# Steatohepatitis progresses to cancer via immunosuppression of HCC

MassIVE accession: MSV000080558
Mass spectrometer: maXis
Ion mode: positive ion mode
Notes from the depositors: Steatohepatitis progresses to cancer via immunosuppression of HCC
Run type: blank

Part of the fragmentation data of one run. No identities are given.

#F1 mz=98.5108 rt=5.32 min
mz 87.003 intens 100
mz 96.008 intens 40
mz 86.005 intens 16
mz 95.009 intens 16
mz 77.997 intens 9
mz 86.977 intens 6
mz 87.103 intens 4
mz 81.937 intens 3
mz 86.950 intens 3

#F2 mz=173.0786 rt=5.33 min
mz 173.080 intens 100
mz 131.928 intens 64
mz 149.940 intens 44
mz 150.013 intens 25
mz 130.057 intens 23
mz 154.963 intens 20
mz 151.062 intens 16
mz 133.038 intens 15
mz 148.972 intens 14
mz 140.034 intens 14
mz 169.960 intens 13
mz 131.998 intens 11
mz 132.927 intens 11
mz 155.971 intens 11
mz 162.976 intens 10
mz 113.939 intens 10
mz 113.061 intens 9
mz 126.972 intens 9
mz 131.968 intens 9
mz 150.944 intens 9
mz 154.991 intens 9
mz 130.957 intens 7

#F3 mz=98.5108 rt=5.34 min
mz 87.003 intens 100
mz 96.007 intens 73
mz 90.945 intens 12
mz 77.997 intens 9
mz 86.002 intens 8
mz 79.017 intens 7
mz 95.005 intens 6

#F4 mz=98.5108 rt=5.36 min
mz 87.003 intens 100
mz 96.008 intens 52
mz 90.944 intens 6
mz 96.890 intens 5
mz 97.009 intens 5

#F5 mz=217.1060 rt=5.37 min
mz 217.106 intens 100
mz 196.070 intens 22
mz 90.012 intens 12
mz 202.103 intens 11
mz 148.958 intens 11
mz 185.054 intens 11
mz 117.962 intens 10
mz 148.997 intens 9
mz 174.980 intens 9
mz 201.079 intens 9
mz 140.049 intens 9
mz 132.100 intens 8
mz 158.016 intens 7
mz 167.027 intens 7
mz 173.946 intens 7
mz 132.931 intens 7
mz 174.957 intens 7
mz 199.177 intens 7
mz 132.956 intens 6
mz 151.937 intens 6
mz 170.983 intens 6
mz 100.081 intens 6

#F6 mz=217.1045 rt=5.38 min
mz 217.106 intens 100
mz 205.075 intens 26
mz 151.939 intens 20
mz 175.135 intens 20
mz 192.988 intens 19
mz 196.075 intens 18
mz 138.042 intens 14
mz 173.986 intens 13
mz 210.981 intens 13
mz 95.084 intens 13
mz 186.125 intens 13
mz 174.953 intens 12
mz 132.955 intens 12
mz 207.115 intens 12
mz 154.932 intens 11
mz 177.168 intens 11
mz 177.961 intens 11
mz 177.941 intens 11
mz 133.968 intens 10
mz 141.002 intens 9
mz 158.010 intens 9
mz 123.080 intens 9

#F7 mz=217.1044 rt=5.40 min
mz 217.104 intens 100
mz 194.962 intens 13
mz 192.960 intens 11
mz 206.078 intens 9
mz 133.923 intens 9
mz 191.976 intens 8
mz 109.097 intens 8
mz 181.112 intens 8
mz 177.007 intens 7
mz 212.950 intens 7
mz 200.177 intens 7
mz 151.936 intens 6
mz 159.079 intens 6
mz 205.071 intens 6
mz 155.975 intens 6
mz 178.963 intens 5
mz 204.890 intens 5
mz 175.958 intens 5
mz 194.987 intens 5
mz 167.011 intens 5
mz 174.952 intens 5
mz 214.925 intens 5

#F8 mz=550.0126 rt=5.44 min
mz 526.998 intens 100
mz 133.970 intens 37
mz 527.995 intens 22
mz 526.944 intens 18
mz 538.501 intens 18
mz 525.999 intens 17
mz 359.002 intens 16
mz 530.998 intens 14
mz 435.010 intens 12
mz 508.034 intens 12
mz 309.125 intens 11
mz 371.916 intens 11
mz 236.962 intens 11
mz 249.907 intens 11
mz 537.996 intens 10
mz 381.098 intens 10
mz 479.761 intens 10
mz 526.500 intens 10
mz 378.802 intens 10
mz 515.048 intens 10
mz 527.452 intens 10
mz 267.176 intens 9

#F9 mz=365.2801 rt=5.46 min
mz 365.278 intens 100
mz 299.995 intens 16
mz 260.935 intens 11
mz 267.024 intens 11
mz 340.003 intens 11
mz 301.171 intens 10
mz 255.111 intens 10
mz 327.800 intens 9
mz 307.150 intens 9
mz 160.926 intens 9
mz 179.066 intens 9
mz 338.195 intens 9
mz 348.234 intens 9
mz 248.982 intens 8
mz 273.107 intens 8
mz 319.198 intens 8
mz 347.248 intens 8
mz 134.972 intens 8
mz 211.059 intens 8
mz 318.909 intens 8
mz 323.968 intens 8
mz 203.026 intens 8

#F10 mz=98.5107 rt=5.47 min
mz 87.003 intens 100
mz 96.007 intens 80
mz 77.995 intens 67
mz 97.005 intens 42
mz 86.003 intens 21
mz 92.867 intens 21
mz 90.946 intens 17

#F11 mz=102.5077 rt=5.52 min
mz 88.021 intens 100
mz 97.025 intens 24
mz 79.017 intens 20
mz 90.998 intens 14
mz 80.019 intens 5
mz 100.005 intens 3
mz 100.029 intens 3

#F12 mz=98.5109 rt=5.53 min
mz 87.003 intens 100
mz 96.008 intens 89
mz 77.998 intens 15
mz 77.911 intens 8
mz 90.007 intens 5

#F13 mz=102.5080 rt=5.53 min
mz 88.022 intens 100
mz 97.028 intens 67
mz 79.016 intens 32
mz 91.998 intens 19
mz 90.997 intens 9
mz 77.009 intens 6
mz 92.998 intens 6
mz 89.125 intens 3

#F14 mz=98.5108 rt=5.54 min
mz 87.002 intens 100
mz 96.009 intens 56
mz 77.997 intens 9
mz 95.005 intens 7
mz 86.925 intens 6
mz 90.946 intens 6
mz 86.003 intens 4

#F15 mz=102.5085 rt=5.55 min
mz 79.017 intens 100
mz 88.021 intens 79
mz 97.027 intens 57
mz 93.022 intens 12
mz 99.007 intens 12
mz 90.998 intens 9
mz 99.023 intens 7

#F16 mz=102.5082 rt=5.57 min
mz 88.022 intens 100
mz 79.016 intens 49
mz 91.000 intens 30
mz 97.025 intens 17
mz 88.109 intens 9
mz 100.006 intens 8
mz 99.993 intens 8
mz 81.997 intens 8
mz 91.021 intens 8
mz 101.001 intens 7
mz 89.024 intens 6
mz 84.086 intens 5
mz 84.956 intens 5
mz 82.072 intens 3

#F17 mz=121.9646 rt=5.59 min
mz 121.965 intens 100
mz 113.963 intens 15
mz 88.021 intens 14
mz 111.014 intens 11
mz 98.947 intens 11
mz 115.966 intens 10
mz 98.012 intens 8
mz 99.945 intens 6
mz 82.920 intens 6
mz 90.945 intens 5

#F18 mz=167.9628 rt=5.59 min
mz 125.987 intens 100
mz 84.959 intens 54
mz 167.962 intens 45
mz 143.995 intens 23
mz 149.955 intens 22
mz 102.968 intens 18
mz 151.098 intens 17
mz 149.013 intens 13
mz 150.930 intens 10
mz 164.034 intens 10
mz 105.962 intens 9
mz 143.926 intens 9
mz 162.009 intens 8
mz 142.970 intens 8
mz 127.003 intens 8
mz 141.978 intens 8
mz 123.972 intens 7
mz 86.954 intens 7
mz 165.993 intens 7
mz 166.106 intens 6

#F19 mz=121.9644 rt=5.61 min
mz 121.965 intens 100
mz 98.018 intens 14
mz 99.948 intens 10
mz 97.027 intens 6
mz 110.914 intens 5
mz 84.956 intens 4
mz 100.947 intens 4

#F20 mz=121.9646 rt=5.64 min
mz 121.962 intens 100
mz 100.944 intens 9
mz 107.023 intens 8
mz 109.026 intens 8
mz 88.020 intens 8
mz 100.029 intens 7
mz 111.038 intens 7
mz 88.948 intens 7
mz 80.925 intens 6
mz 117.958 intens 6
mz 120.014 intens 6
mz 79.017 intens 6
mz 93.073 intens 5
mz 79.048 intens 5
mz 113.957 intens 5
mz 84.923 intens 4
mz 80.005 intens 4
mz 111.979 intens 3
mz 110.904 intens 3

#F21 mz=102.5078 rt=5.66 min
mz 88.022 intens 100
mz 97.027 intens 95
mz 91.000 intens 35
mz 79.016 intens 33
mz 91.996 intens 16
mz 100.032 intens 16
mz 99.005 intens 8
mz 85.025 intens 7
mz 84.925 intens 6
mz 100.007 intens 5

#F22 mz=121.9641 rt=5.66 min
mz 121.964 intens 100
mz 98.940 intens 11
mz 88.025 intens 9
mz 98.952 intens 8
mz 96.003 intens 6
mz 111.969 intens 6
mz 98.028 intens 5
mz 103.950 intens 5
mz 88.951 intens 4

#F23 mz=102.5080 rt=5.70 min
mz 88.021 intens 100
mz 97.027 intens 29
mz 79.017 intens 19
mz 92.001 intens 11
mz 81.993 intens 9
mz 91.002 intens 9
mz 100.016 intens 8

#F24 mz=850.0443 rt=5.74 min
mz 808.011 intens 100
mz 797.936 intens 10
mz 754.928 intens 10
mz 339.940 intens 10
mz 745.925 intens 9
mz 335.899 intens 8
mz 768.132 intens 8
mz 619.006 intens 8
mz 526.325 intens 8
mz 809.000 intens 8
mz 451.952 intens 8
mz 794.281 intens 8
mz 358.008 intens 7
mz 366.938 intens 7
mz 498.426 intens 7
mz 339.221 intens 7
mz 693.999 intens 7
mz 833.138 intens 7
mz 260.876 intens 7
mz 319.915 intens 7
mz 552.813 intens 6
mz 387.897 intens 6

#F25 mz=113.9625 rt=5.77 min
mz 113.962 intens 100
mz 90.947 intens 83
mz 91.000 intens 24
mz 103.009 intens 24
mz 100.008 intens 13
mz 100.943 intens 13
mz 100.027 intens 11
mz 108.944 intens 11
mz 96.998 intens 11

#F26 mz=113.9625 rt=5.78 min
mz 113.962 intens 100
mz 90.946 intens 15
mz 101.004 intens 6
mz 108.957 intens 6
mz 103.007 intens 5
mz 91.002 intens 5
mz 110.003 intens 4
mz 91.985 intens 4
mz 99.003 intens 4
mz 99.027 intens 3
mz 100.940 intens 3
mz 102.009 intens 3
mz 100.008 intens 3
mz 80.993 intens 3

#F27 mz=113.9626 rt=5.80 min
mz 113.963 intens 100
mz 90.947 intens 39
mz 91.000 intens 30
mz 103.009 intens 20
mz 100.006 intens 16
mz 102.010 intens 6
mz 97.010 intens 5
mz 99.005 intens 5

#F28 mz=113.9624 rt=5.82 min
mz 113.961 intens 100
mz 90.946 intens 45
mz 90.999 intens 30
mz 103.005 intens 21
mz 100.946 intens 17
mz 112.011 intens 10
mz 87.016 intens 8
mz 100.007 intens 7
mz 91.943 intens 7
mz 81.993 intens 6
mz 108.952 intens 5

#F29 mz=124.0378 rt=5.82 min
mz 124.037 intens 100
mz 113.964 intens 13
mz 99.949 intens 7
mz 90.945 intens 6
mz 111.024 intens 5
mz 121.012 intens 5
mz 78.030 intens 4
mz 112.015 intens 4
mz 96.044 intens 3
mz 109.031 intens 2

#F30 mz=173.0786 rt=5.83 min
mz 173.078 intens 100
mz 149.942 intens 52
mz 150.013 intens 46
mz 131.928 intens 40
mz 155.975 intens 19
mz 131.958 intens 17
mz 132.002 intens 17
mz 169.954 intens 17
mz 150.946 intens 15
mz 88.037 intens 14
mz 131.971 intens 13
mz 161.065 intens 12
mz 167.019 intens 11
mz 161.026 intens 11
mz 80.991 intens 10
mz 130.992 intens 10
mz 151.936 intens 10
mz 102.090 intens 9
mz 153.933 intens 9
mz 148.976 intens 8
mz 156.066 intens 8
mz 152.069 intens 8

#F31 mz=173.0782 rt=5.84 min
mz 173.077 intens 100
mz 149.939 intens 22
mz 150.014 intens 22
mz 131.931 intens 18
mz 109.959 intens 14
mz 133.925 intens 13
mz 132.004 intens 12
mz 154.960 intens 9
mz 109.993 intens 9
mz 151.052 intens 8
mz 83.086 intens 8
mz 141.999 intens 7
mz 148.992 intens 7
mz 142.960 intens 6
mz 147.011 intens 6
mz 131.949 intens 6
mz 145.945 intens 6
mz 108.988 intens 6
mz 113.961 intens 5
mz 163.970 intens 5
mz 97.965 intens 3

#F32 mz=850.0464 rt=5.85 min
mz 807.997 intens 100
mz 850.041 intens 39
mz 809.001 intens 24
mz 675.989 intens 13
mz 519.196 intens 9
mz 215.975 intens 7
mz 309.172 intens 7
mz 810.020 intens 6
mz 543.947 intens 6
mz 600.481 intens 6
mz 794.566 intens 6
mz 292.948 intens 6
mz 431.937 intens 6
mz 611.031 intens 6
mz 323.843 intens 6
mz 359.949 intens 6
mz 676.934 intens 6
mz 331.185 intens 6
mz 539.028 intens 6
mz 799.273 intens 6
mz 196.984 intens 5
mz 247.987 intens 5

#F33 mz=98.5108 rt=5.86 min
mz 87.002 intens 100
mz 96.008 intens 65
mz 77.995 intens 12
mz 86.006 intens 7
mz 90.947 intens 7
mz 89.965 intens 6
mz 77.000 intens 6
mz 95.007 intens 5
mz 88.008 intens 4

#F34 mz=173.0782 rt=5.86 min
mz 173.078 intens 100
mz 131.931 intens 79
mz 150.014 intens 40
mz 155.973 intens 25
mz 167.955 intens 23
mz 149.940 intens 22
mz 149.021 intens 13
mz 132.005 intens 11
mz 132.930 intens 11
mz 148.976 intens 11
mz 130.058 intens 11
mz 88.061 intens 10
mz 150.977 intens 10
mz 109.948 intens 9
mz 139.109 intens 9
mz 89.963 intens 8
mz 109.968 intens 8
mz 132.886 intens 8
mz 155.000 intens 8
mz 104.009 intens 8
mz 139.016 intens 8
mz 154.969 intens 8

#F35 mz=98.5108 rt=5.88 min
mz 87.003 intens 100
mz 96.008 intens 94
mz 77.996 intens 18
mz 88.024 intens 12
mz 95.895 intens 8
mz 86.960 intens 6
mz 88.002 intens 6
mz 79.017 intens 6
mz 82.992 intens 6
mz 96.994 intens 5
mz 80.927 intens 4
mz 83.051 intens 4

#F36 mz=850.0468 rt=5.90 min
mz 808.006 intens 100
mz 850.047 intens 61
mz 809.015 intens 15
mz 563.962 intens 9
mz 482.240 intens 8
mz 807.880 intens 7
mz 159.921 intens 7
mz 409.262 intens 7
mz 153.988 intens 7
mz 444.168 intens 7
mz 746.926 intens 7
mz 581.872 intens 6
mz 154.979 intens 6
mz 571.904 intens 6
mz 650.369 intens 6
mz 834.923 intens 6
mz 203.110 intens 6
mz 291.938 intens 6
mz 319.930 intens 5
mz 384.860 intens 5
mz 677.969 intens 5
mz 832.727 intens 5

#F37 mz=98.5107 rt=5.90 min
mz 96.008 intens 100
mz 87.003 intens 94
mz 77.996 intens 8
mz 88.019 intens 5
mz 97.004 intens 5
mz 95.031 intens 5

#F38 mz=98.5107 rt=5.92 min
mz 96.007 intens 100
mz 87.002 intens 89
mz 77.996 intens 25
mz 86.003 intens 12
mz 95.009 intens 9
mz 91.095 intens 6
mz 90.945 intens 6
mz 88.920 intens 5
mz 74.938 intens 4

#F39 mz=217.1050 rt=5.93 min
mz 217.106 intens 100
mz 192.999 intens 16
mz 130.996 intens 15
mz 177.008 intens 13
mz 167.989 intens 13
mz 133.930 intens 12
mz 146.997 intens 12
mz 192.920 intens 12
mz 175.970 intens 12
mz 182.087 intens 12
mz 81.069 intens 11
mz 160.053 intens 11
mz 195.013 intens 11
mz 149.959 intens 10
mz 212.999 intens 9
mz 158.928 intens 8
mz 172.946 intens 8
mz 95.084 intens 8
mz 212.935 intens 8
mz 166.027 intens 7
mz 192.946 intens 7
mz 205.136 intens 5

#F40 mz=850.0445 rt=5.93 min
mz 808.009 intens 100
mz 640.517 intens 24
mz 675.979 intens 20
mz 367.174 intens 15
mz 604.017 intens 14
mz 801.097 intens 14
mz 379.017 intens 14
mz 431.948 intens 13
mz 695.995 intens 13
mz 187.150 intens 13
mz 466.027 intens 12
mz 655.970 intens 12
mz 583.978 intens 12
mz 348.987 intens 11
mz 762.661 intens 11
mz 809.016 intens 11
mz 227.883 intens 10
mz 330.909 intens 10
mz 343.925 intens 10
mz 700.930 intens 10
mz 728.069 intens 10
mz 744.170 intens 10

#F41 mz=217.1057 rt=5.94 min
mz 217.107 intens 100
mz 188.072 intens 17
mz 133.925 intens 16
mz 194.924 intens 15
mz 85.103 intens 14
mz 173.073 intens 12
mz 129.966 intens 12
mz 116.994 intens 11
mz 174.956 intens 10
mz 151.966 intens 10
mz 194.984 intens 10
mz 140.000 intens 8
mz 158.010 intens 8
mz 151.929 intens 8
mz 161.891 intens 7
mz 176.918 intens 7
mz 181.966 intens 7
mz 176.013 intens 7
mz 164.998 intens 7
mz 212.963 intens 7
mz 190.014 intens 5

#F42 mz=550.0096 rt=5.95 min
mz 526.995 intens 100
mz 528.002 intens 19
mz 247.932 intens 14
mz 538.495 intens 14
mz 537.504 intens 13
mz 531.013 intens 13
mz 517.996 intens 12
mz 113.963 intens 12
mz 134.970 intens 12
mz 321.923 intens 11
mz 390.326 intens 11
mz 452.890 intens 11
mz 433.938 intens 11
mz 526.496 intens 11
mz 93.014 intens 11
mz 395.184 intens 10
mz 253.218 intens 10
mz 270.926 intens 10
mz 489.682 intens 10
mz 485.912 intens 10
mz 540.507 intens 10
mz 483.940 intens 9

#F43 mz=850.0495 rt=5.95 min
mz 807.999 intens 100
mz 850.043 intens 80
mz 809.014 intens 26
mz 675.985 intens 19
mz 189.006 intens 13
mz 345.808 intens 12
mz 446.431 intens 12
mz 473.980 intens 12
mz 406.470 intens 11
mz 554.757 intens 10
mz 756.922 intens 10
mz 485.240 intens 10
mz 486.411 intens 10
mz 566.947 intens 10
mz 352.983 intens 9
mz 632.828 intens 9
mz 224.911 intens 9
mz 358.236 intens 9
mz 204.994 intens 9
mz 669.880 intens 9
mz 403.038 intens 8
mz 528.993 intens 8

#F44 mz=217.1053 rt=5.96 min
mz 217.108 intens 100
mz 174.982 intens 13
mz 174.953 intens 13
mz 127.072 intens 12
mz 177.020 intens 12
mz 107.067 intens 11
mz 185.080 intens 11
mz 198.179 intens 11
mz 151.923 intens 9
mz 80.944 intens 8
mz 156.028 intens 8
mz 184.963 intens 8
mz 135.115 intens 8
mz 120.961 intens 7
mz 121.085 intens 7
mz 147.114 intens 7
mz 150.014 intens 7
mz 212.988 intens 7
mz 213.047 intens 7
mz 187.998 intens 7
mz 194.949 intens 7
mz 115.110 intens 6

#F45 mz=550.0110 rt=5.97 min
mz 526.994 intens 100
mz 133.970 intens 33
mz 115.958 intens 19
mz 530.991 intens 17
mz 527.497 intens 16
mz 540.506 intens 12
mz 283.935 intens 11
mz 526.506 intens 11
mz 458.099 intens 11
mz 529.896 intens 10
mz 538.479 intens 10
mz 273.204 intens 10
mz 526.003 intens 10
mz 528.684 intens 9
mz 545.951 intens 9
mz 531.508 intens 8
mz 382.896 intens 8
mz 418.131 intens 7
mz 519.512 intens 7
mz 534.718 intens 7
mz 191.006 intens 7
mz 528.501 intens 7

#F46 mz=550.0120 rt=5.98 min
mz 526.992 intens 100
mz 526.520 intens 35
mz 538.494 intens 31
mz 527.498 intens 28
mz 527.997 intens 26
mz 133.967 intens 25
mz 115.957 intens 20
mz 184.955 intens 18
mz 530.993 intens 18
mz 247.944 intens 16
mz 525.998 intens 16
mz 495.414 intens 14
mz 237.898 intens 13
mz 449.159 intens 13
mz 79.027 intens 12
mz 539.992 intens 12
mz 202.964 intens 11
mz 412.485 intens 10
mz 328.811 intens 10
mz 513.416 intens 10
mz 499.975 intens 10
mz 359.119 intens 9

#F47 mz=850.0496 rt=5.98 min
mz 808.006 intens 100
mz 850.054 intens 25
mz 675.984 intens 21
mz 808.997 intens 21
mz 515.219 intens 10
mz 247.936 intens 9
mz 562.920 intens 9
mz 378.810 intens 8
mz 429.955 intens 8
mz 356.796 intens 8
mz 481.759 intens 8
mz 756.142 intens 8
mz 810.010 intens 8
mz 129.101 intens 8
mz 225.043 intens 8
mz 278.872 intens 8
mz 500.849 intens 8
mz 695.857 intens 8
mz 743.419 intens 8
mz 807.927 intens 7
mz 831.417 intens 7
mz 813.269 intens 7

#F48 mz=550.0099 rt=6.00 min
mz 526.993 intens 100
mz 133.969 intens 25
mz 527.487 intens 23
mz 364.290 intens 13
mz 506.017 intens 13
mz 511.168 intens 12
mz 117.073 intens 11
mz 526.506 intens 11
mz 531.497 intens 11
mz 250.928 intens 10
mz 339.939 intens 10
mz 537.010 intens 10
mz 247.936 intens 10
mz 378.710 intens 9
mz 349.102 intens 9
mz 311.198 intens 9
mz 417.142 intens 8
mz 441.007 intens 8
mz 523.964 intens 8
mz 525.053 intens 8
mz 131.972 intens 8
mz 174.081 intens 8

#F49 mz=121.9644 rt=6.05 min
mz 121.964 intens 100
mz 111.037 intens 8
mz 109.018 intens 7
mz 79.020 intens 6
mz 83.059 intens 6
mz 97.025 intens 5
mz 79.054 intens 5
mz 99.946 intens 5
mz 80.928 intens 4
mz 98.016 intens 4
mz 117.947 intens 4
mz 98.934 intens 4
mz 111.967 intens 4

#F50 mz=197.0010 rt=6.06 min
mz 173.984 intens 100
mz 155.973 intens 54
mz 150.966 intens 36
mz 128.995 intens 20
mz 187.086 intens 16
mz 123.958 intens 15
mz 113.983 intens 14
mz 179.092 intens 14
mz 115.955 intens 12
mz 149.009 intens 12
mz 161.019 intens 12
mz 195.031 intens 12
mz 155.930 intens 11
mz 172.952 intens 11
mz 151.035 intens 10
mz 185.039 intens 9
mz 154.969 intens 7
mz 183.894 intens 7
mz 156.968 intens 7
mz 178.999 intens 6
mz 134.952 intens 5

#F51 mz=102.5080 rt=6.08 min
mz 88.022 intens 100
mz 97.027 intens 56
mz 90.998 intens 22
mz 79.016 intens 17
mz 89.021 intens 13
mz 99.018 intens 12
mz 100.028 intens 11
mz 86.054 intens 8
mz 100.006 intens 7
mz 91.061 intens 4
mz 91.110 intens 4

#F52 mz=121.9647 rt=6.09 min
mz 121.966 intens 100
mz 88.023 intens 13
mz 107.022 intens 9
mz 119.024 intens 8
mz 79.050 intens 7
mz 103.957 intens 7
mz 111.019 intens 7
mz 105.071 intens 6
mz 84.957 intens 5
mz 91.054 intens 5

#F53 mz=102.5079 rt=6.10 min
mz 97.026 intens 100
mz 88.022 intens 100
mz 79.015 intens 78
mz 100.030 intens 14
mz 91.002 intens 13
mz 82.014 intens 11
mz 91.025 intens 11
mz 91.998 intens 10
mz 98.991 intens 10
mz 80.013 intens 9

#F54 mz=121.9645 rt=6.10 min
mz 121.964 intens 100
mz 113.964 intens 20
mz 88.952 intens 9
mz 109.956 intens 6

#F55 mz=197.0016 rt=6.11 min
mz 173.985 intens 100
mz 155.975 intens 40
mz 173.965 intens 32
mz 172.976 intens 24
mz 190.989 intens 22
mz 179.095 intens 17
mz 164.090 intens 15
mz 132.960 intens 15
mz 194.127 intens 15
mz 156.959 intens 15
mz 185.960 intens 12
mz 95.046 intens 11
mz 191.992 intens 11
mz 163.000 intens 10
mz 186.988 intens 10
mz 131.003 intens 9
mz 174.976 intens 9
mz 89.057 intens 9
mz 154.989 intens 9
mz 109.959 intens 9
mz 142.959 intens 9
mz 175.019 intens 8

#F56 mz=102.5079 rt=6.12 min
mz 88.022 intens 100
mz 97.028 intens 100
mz 79.017 intens 22
mz 90.997 intens 15
mz 91.025 intens 8
mz 80.993 intens 5
mz 93.018 intens 5
mz 100.004 intens 5
mz 100.034 intens 4

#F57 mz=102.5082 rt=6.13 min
mz 88.022 intens 100
mz 97.027 intens 45
mz 91.001 intens 23
mz 100.004 intens 13
mz 79.017 intens 12
mz 84.092 intens 6
mz 78.934 intens 5
mz 91.999 intens 5
mz 100.034 intens 4

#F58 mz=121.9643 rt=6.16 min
mz 121.964 intens 100
mz 113.964 intens 8
mz 119.024 intens 7
mz 107.023 intens 6

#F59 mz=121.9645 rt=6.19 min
mz 121.964 intens 100
mz 113.960 intens 16
mz 100.949 intens 14
mz 93.066 intens 7
mz 80.946 intens 5

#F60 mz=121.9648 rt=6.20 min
mz 121.965 intens 100
mz 113.962 intens 10
mz 97.029 intens 6
mz 89.010 intens 6
mz 115.945 intens 5
mz 116.003 intens 4
